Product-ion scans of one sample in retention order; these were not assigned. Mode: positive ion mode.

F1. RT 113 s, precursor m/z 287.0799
151.0894|55 175.0941|27 177.0088|999 178.2016|36 205.0362|107 227.0943|169 229.2316|40 242.9982|58 245.0446|84 246.8650|33 255.1463|31 260.1589|52 269.2476|286 270.2371|154

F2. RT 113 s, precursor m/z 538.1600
149.0443|704 151.0411|190 167.0548|199 281.0502|621 282.0512|181 283.0472|651 299.0609|689 300.0612|334 301.0578|999 343.0133|127 346.9725|275 361.0240|222 416.0349|166 417.0334|797

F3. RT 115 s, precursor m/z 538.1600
281.1074|78 282.0467|65 283.0181|116 504.1848|21 505.1135|370 520.1707|85 521.1448|999

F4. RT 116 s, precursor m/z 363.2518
99.0825|292 148.9898|187 205.0836|39 247.0334|999 265.1270|176 277.2914|23 282.1423|27 300.1465|42 303.2590|43 304.0518|21 319.0070|23 328.2383|22 345.0628|277 346.0686|110

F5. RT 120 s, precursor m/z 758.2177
149.0441|636 167.0541|132 184.0728|100 221.0829|309 225.0419|332 239.0942|201 281.0500|674 285.0087|181 299.0605|999 341.0163|486 344.9764|145 355.0670|415 359.0265|699 415.0345|547

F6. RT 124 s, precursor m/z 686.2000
221.1625|55 281.0371|53 340.9984|191 341.9789|50 343.0006|81 355.0901|119 356.0729|75 357.0585|144 371.1312|67 429.1001|518 430.1175|487 431.1073|999 432.3087|42 668.5460|49

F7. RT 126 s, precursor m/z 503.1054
220.9801|149 253.1360|149 281.0894|999 341.2250|135 382.3793|128 415.0624|144 422.3000|107 440.2029|144 442.9408|208 457.9705|227 459.0713|210 467.1246|118 484.9505|524 486.1507|352

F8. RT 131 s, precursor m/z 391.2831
113.0621|310 148.9679|999 166.9995|197 260.9824|217 279.1450|950 373.2344|47

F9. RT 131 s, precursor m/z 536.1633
147.0651|37 149.0442|580 167.0546|134 221.0833|132 223.0622|108 225.0415|43 239.0943|57 281.0500|807 299.0606|999 326.9643|59 341.0163|104 344.9751|241 359.0271|149 415.0350|469

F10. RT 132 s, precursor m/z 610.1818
149.0442|169 167.0545|40 221.0833|260 239.0940|124 266.9980|50 281.0503|154 285.0085|287 299.0607|192 344.9755|55 355.0685|999 400.9838|109 415.0354|106 418.9940|67 425.3251|54

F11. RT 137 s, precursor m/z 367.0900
251.1454|55 279.1071|46 284.9579|41 292.0425|32 293.0723|36 308.9983|999 310.2527|75 331.3639|34 336.8384|37 340.0881|339 343.8853|46 349.1909|251 349.9491|137 358.2732|40

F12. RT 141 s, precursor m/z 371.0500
111.0175|41 128.9945|312 147.0586|245 195.1119|63 241.1239|329 259.1957|999 295.0756|55 311.1453|51 325.3425|36 328.3017|32 329.1629|306 330.2089|35 353.1529|112 355.1330|255

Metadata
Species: Mus musculus
MS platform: LTQ Orbitrap Velos
Study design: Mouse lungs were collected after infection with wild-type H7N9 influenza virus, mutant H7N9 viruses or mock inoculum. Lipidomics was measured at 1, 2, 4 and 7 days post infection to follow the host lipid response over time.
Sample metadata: time: 4 days; material: lung; method: lipidomics LC-MS/MS positive mode, LTQ Orbitrap Velos
Title: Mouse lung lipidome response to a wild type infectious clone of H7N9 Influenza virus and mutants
